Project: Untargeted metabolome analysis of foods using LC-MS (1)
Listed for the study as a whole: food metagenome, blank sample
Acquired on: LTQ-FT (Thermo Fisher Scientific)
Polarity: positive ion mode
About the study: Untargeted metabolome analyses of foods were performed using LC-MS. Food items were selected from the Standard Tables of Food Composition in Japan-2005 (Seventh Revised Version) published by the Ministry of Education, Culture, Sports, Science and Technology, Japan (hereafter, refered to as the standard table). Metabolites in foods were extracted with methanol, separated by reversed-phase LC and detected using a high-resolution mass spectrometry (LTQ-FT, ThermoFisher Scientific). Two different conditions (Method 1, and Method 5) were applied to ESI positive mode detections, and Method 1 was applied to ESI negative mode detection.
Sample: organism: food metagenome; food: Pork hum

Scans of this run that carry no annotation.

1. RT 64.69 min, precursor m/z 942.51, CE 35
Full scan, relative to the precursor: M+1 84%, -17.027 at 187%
• 924.573,100
• 841.548,41
• 867.472,20
• 696.519,20
• 883.619,14
• 912.260,13
• 806.550,13
• 878.223,12
• 726.137,11

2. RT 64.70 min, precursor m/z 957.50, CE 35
• 624.632,100
• 906.350,98
• 855.603,51
• 859.402,49
• 858.738,43
• 939.507,37
• 457.841,24
• 766.634,24
• 325.176,8
• 693.694,6

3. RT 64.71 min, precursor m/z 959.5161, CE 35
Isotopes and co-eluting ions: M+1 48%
• 599.145,100
• 423.434,69
• 617.062,69
• 441.394,57
• 914.998,56
• 605.095,36
• 797.190,32
• 581.525,28
• 880.500,26
• 941.117,21

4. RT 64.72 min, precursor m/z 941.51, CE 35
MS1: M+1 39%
• 811.569,100
• 603.580,40
• 581.770,14
• 597.402,11
• 795.120,8
• 905.630,6

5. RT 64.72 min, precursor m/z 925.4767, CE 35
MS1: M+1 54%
• 508.801,100
• 908.616,97
• 574.486,30
• 355.001,25
• 829.509,23

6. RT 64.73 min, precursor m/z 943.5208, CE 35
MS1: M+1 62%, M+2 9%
• 866.882,100
• 879.049,72
• 844.049,30
• 891.378,21

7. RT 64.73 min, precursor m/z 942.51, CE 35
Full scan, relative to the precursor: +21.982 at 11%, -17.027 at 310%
• 923.561,100
• 869.583,60
• 743.140,34
• 884.007,15
• 373.893,13
• 758.637,9
• 806.563,6

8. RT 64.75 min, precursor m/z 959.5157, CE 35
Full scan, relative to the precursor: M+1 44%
• 599.414,100
• 797.023,69
• 710.524,59
• 441.691,59
• 891.373,58
• 617.620,54
• 616.975,53
• 797.754,45
• 846.542,34
• 634.916,33

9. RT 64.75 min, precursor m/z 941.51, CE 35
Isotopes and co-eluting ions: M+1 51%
• 894.626,100
• 772.249,40
• 879.959,36
• 574.613,27
• 569.484,23
• 905.130,18
• 325.198,13
• 741.865,11
• 734.466,9
• 866.796,7

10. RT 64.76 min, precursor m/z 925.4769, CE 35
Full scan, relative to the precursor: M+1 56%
• 909.438,100
• 721.711,38
• 311.991,32
• 579.347,28
• 869.142,27
• 427.775,18

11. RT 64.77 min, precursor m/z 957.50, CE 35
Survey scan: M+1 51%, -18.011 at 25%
• 821.861,100
• 481.233,94
• 675.328,87
• 904.526,61
• 528.227,58
• 826.294,57
• 451.258,40
• 897.578,29
• 599.585,13

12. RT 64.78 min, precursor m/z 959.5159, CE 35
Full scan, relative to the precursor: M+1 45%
• 599.265,100
• 941.710,39
• 616.956,31
• 763.887,22
• 600.460,21
• 441.314,21
• 581.624,17
• 338.707,15
• 796.919,13
• 324.987,10

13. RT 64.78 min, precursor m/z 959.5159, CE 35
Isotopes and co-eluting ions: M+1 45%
• 799.216,100
• 619.036,75
• 951.986,33
• 943.244,24
• 581.328,23

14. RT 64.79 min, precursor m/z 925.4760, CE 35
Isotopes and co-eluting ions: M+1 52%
• 553.150,100
• 655.540,90
• 748.184,87

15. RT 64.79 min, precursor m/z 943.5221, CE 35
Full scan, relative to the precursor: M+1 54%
• 798.345,100
• 881.519,66
• 584.574,42
• 755.593,38
• 926.626,32
• 782.218,24
• 902.263,15
• 599.643,14
• 493.683,14
• 908.616,12

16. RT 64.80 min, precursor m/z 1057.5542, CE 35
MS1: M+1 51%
• 1031.887,100
• 389.227,37
• 324.842,24
• 709.360,10

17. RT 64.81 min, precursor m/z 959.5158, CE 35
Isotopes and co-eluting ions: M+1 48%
• 598.900,100
• 442.841,99
• 435.940,88
• 600.571,59
• 502.012,47
• 620.076,26
• 423.380,25

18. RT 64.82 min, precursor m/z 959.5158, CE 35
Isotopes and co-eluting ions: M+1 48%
• 836.236,100
• 780.511,73
• 946.321,73
• 669.574,26
• 301.110,17

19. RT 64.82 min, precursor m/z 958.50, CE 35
• 936.819,100
• 779.688,74
• 890.532,61
• 793.461,45
• 856.973,32
• 403.474,27
• 503.243,20
• 813.436,19
• 759.253,18
• 940.243,17

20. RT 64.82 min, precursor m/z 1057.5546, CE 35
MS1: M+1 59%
• 745.515,100
• 1013.329,71
• 559.450,58
• 817.510,49
• 360.336,16

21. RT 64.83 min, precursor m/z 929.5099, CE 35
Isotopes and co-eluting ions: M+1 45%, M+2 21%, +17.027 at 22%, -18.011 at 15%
• 859.083,100
• 721.272,66
• 864.706,32

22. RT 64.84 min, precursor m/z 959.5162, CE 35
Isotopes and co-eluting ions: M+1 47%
• 888.074,100
• 617.496,90
• 798.663,54
• 708.133,54
• 834.342,50
• 599.148,46
• 424.419,38
• 297.809,32
• 423.395,30
• 555.186,29

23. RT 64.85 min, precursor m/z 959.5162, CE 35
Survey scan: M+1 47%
• 907.253,100
• 757.779,71
• 895.103,56
• 943.018,53
• 900.223,46
• 361.088,44
• 684.648,36
• 943.680,34
• 773.575,28
• 599.574,26

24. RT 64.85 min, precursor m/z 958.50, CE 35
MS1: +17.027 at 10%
• 270.235,100
• 940.822,69
• 501.495,66
• 870.843,65
• 882.548,53
• 616.996,51
• 647.516,33
• 457.127,33
• 843.538,32
• 526.222,31

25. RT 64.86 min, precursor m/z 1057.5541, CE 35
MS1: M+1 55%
• 1041.453,100
• 1001.645,39
• 451.640,23

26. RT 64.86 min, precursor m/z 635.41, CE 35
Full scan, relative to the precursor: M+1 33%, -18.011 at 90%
• 617.120,100
• 554.313,64
• 577.292,58
• 599.174,58
• 496.426,52
• 583.508,52
• 349.185,50
• 560.339,41
• 571.483,39
• 461.874,34

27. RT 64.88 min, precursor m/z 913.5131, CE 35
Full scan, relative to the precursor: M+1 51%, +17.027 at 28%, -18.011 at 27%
• 809.272,100
• 868.952,36
• 867.194,33
• 667.576,28
• 683.516,26
• 800.260,19
• 871.057,14
• 812.657,9
• 344.296,5

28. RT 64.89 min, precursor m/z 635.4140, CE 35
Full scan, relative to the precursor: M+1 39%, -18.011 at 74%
• 617.331,100
• 599.330,66
• 298.995,21
• 441.304,16
• 571.597,16
• 625.968,14
• 499.881,13
• 463.470,13
• 589.299,13
• 519.402,12

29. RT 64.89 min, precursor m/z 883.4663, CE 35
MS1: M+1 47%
• 581.448,100
• 423.352,69
• 865.520,19
• 599.272,16
• 365.165,11
• 405.316,10
• 703.434,9
• 846.599,8
• 702.607,8
• 685.233,8

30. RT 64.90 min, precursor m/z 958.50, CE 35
• 705.110,100
• 922.359,45
• 911.001,22
• 633.548,20
• 598.319,13
• 866.392,10
• 936.086,9
• 397.691,8
• 503.604,7

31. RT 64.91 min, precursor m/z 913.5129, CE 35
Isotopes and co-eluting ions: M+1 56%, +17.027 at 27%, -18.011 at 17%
• 599.323,100
• 533.295,92
• 313.715,91
• 889.530,72
• 511.343,60
• 303.138,53
• 589.292,53
• 306.124,41
• 579.076,34
• 768.496,19

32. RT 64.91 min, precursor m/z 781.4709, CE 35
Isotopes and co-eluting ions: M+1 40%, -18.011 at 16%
• 748.508,100
• 734.357,58
• 245.598,47
• 437.208,37

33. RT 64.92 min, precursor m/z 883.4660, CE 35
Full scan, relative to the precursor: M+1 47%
• 423.336,100
• 581.356,95
• 527.202,23
• 405.453,22
• 599.296,20
• 864.659,10
• 685.396,8
• 702.994,7
• 764.418,6
• 865.568,6

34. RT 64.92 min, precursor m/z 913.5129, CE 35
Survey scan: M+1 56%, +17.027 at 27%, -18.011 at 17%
• 782.496,100
• 731.466,60
• 746.327,58
• 689.125,40
• 429.211,31
• 740.200,27
• 597.243,23
• 847.419,16
• 423.309,14
• 857.889,13

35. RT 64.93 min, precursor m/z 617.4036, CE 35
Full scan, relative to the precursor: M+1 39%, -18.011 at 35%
• 585.271,100
• 599.257,91
• 423.339,14
• 452.957,12
• 259.279,11
• 581.326,11
• 545.380,10
• 599.957,8
• 270.834,7
• 567.419,6

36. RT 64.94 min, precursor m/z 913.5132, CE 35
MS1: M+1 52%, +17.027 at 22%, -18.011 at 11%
• 851.719,100
• 386.089,68
• 317.660,48
• 761.769,43
• 663.758,40

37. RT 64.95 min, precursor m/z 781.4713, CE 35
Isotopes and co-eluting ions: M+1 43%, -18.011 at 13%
• 441.081,100
• 757.201,75
• 763.015,68
• 699.356,54
• 605.636,48
• 744.695,40
• 740.994,37
• 323.010,33
• 581.294,33
• 403.218,30

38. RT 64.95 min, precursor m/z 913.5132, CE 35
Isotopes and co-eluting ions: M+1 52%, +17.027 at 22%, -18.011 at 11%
• 860.074,100
• 854.252,48
• 896.668,24
• 571.323,24
• 350.905,14
• 699.667,5

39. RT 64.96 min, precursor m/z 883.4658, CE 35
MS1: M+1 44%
• 581.401,100
• 423.290,74
• 405.362,15
• 685.412,11
• 599.551,11
• 702.642,9
• 526.731,8
• 829.730,5
• 864.645,4
• 403.213,4

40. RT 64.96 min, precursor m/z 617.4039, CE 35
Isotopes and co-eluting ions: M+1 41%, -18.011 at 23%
• 599.317,100
• 585.269,83
• 423.357,20
• 462.334,11
• 494.323,9
• 435.402,7
• 492.004,7
• 581.419,6
• 365.151,5
• 470.856,4

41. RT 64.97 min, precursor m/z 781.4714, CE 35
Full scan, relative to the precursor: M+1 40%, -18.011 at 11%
• 763.130,100
• 423.396,39
• 746.191,28
• 599.289,24
• 441.396,20
• 652.594,16
• 436.412,8
• 622.755,6
• 738.372,6
• 743.381,6

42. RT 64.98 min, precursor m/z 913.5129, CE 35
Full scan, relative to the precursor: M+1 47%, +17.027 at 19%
• 891.737,100
• 896.682,75
• 881.449,59
• 781.825,52
• 828.507,50
• 693.600,32
• 784.516,14
• 488.474,12
• 315.921,11
• 832.798,10

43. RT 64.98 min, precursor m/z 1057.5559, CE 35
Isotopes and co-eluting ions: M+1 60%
• 1025.485,100
• 574.281,18
• 416.081,13
• 954.777,12

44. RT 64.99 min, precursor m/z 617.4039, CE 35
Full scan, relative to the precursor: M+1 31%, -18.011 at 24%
• 585.185,100
• 599.315,63
• 494.301,25
• 581.378,11
• 598.540,9
• 423.480,8
• 541.191,6
• 460.409,5
• 453.500,4
• 397.217,4

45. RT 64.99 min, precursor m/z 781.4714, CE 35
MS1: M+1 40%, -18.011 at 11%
• 442.233,100
• 441.135,72
• 659.093,68
• 600.477,61
• 356.941,49
• 764.114,45
• 763.457,43
• 582.451,33
• 752.647,27
• 630.277,18

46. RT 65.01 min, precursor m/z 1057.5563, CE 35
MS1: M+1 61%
• 1039.631,100

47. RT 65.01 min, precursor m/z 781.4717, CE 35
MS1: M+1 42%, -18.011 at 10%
• 764.456,100
• 323.788,36
• 441.430,26
• 600.392,25
• 394.308,21
• 641.338,17
• 479.339,8

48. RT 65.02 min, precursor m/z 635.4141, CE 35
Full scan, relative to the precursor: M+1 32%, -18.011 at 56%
• 600.359,100
• 618.060,45
• 400.285,21
• 369.192,18
• 218.187,17
• 478.203,15
• 335.697,9
• 582.219,8
• 460.285,8
• 234.180,7

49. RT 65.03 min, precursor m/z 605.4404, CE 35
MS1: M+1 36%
• 441.300,100
• 423.367,47
• 569.206,4
• 511.841,3
• 481.139,2
• 458.451,2
• 556.023,2

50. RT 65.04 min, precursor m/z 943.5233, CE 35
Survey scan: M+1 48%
• 763.375,100
• 525.882,90
• 350.970,75
• 379.384,67
• 441.122,53
• 607.949,35
• 889.472,13

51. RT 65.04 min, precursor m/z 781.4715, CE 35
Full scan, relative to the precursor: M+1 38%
• 441.344,100
• 713.391,61
• 442.164,39
• 418.865,38
• 552.239,33
• 605.371,31
• 764.636,27
• 305.299,23

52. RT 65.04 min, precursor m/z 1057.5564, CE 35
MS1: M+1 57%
• 793.391,100
• 873.653,85

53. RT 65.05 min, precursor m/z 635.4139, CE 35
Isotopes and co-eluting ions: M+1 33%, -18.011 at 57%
• 380.674,100
• 550.665,93
• 608.322,84
• 531.058,72
• 464.305,70
• 600.368,69
• 504.241,66
• 536.128,57
• 511.516,53
• 618.223,34

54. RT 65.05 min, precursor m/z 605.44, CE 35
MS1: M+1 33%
• 441.295,100
• 423.406,39
• 569.554,9
• 405.413,5
• 551.157,5
• 568.926,4
• 587.043,4
• 458.815,4

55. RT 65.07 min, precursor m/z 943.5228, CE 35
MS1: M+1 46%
• 795.546,100
• 643.741,89

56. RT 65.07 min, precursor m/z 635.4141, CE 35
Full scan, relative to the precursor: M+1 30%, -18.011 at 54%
• 596.201,100
• 549.641,90
• 282.208,62
• 562.918,58
• 619.302,49
• 608.809,28
• 385.367,17
• 618.318,8

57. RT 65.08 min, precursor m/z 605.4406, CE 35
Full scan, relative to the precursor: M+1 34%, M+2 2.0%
• 441.271,100
• 423.389,47
• 569.186,10
• 405.402,9
• 587.221,5
• 551.290,5
• 459.131,4
• 383.432,2

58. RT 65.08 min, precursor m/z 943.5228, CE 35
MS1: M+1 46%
• 800.404,100
• 599.330,27
• 441.920,23
• 874.419,15
• 385.321,13

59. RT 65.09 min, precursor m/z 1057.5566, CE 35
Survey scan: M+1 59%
• 902.463,100

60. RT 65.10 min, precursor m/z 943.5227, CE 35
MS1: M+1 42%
• 881.158,100
• 443.983,13
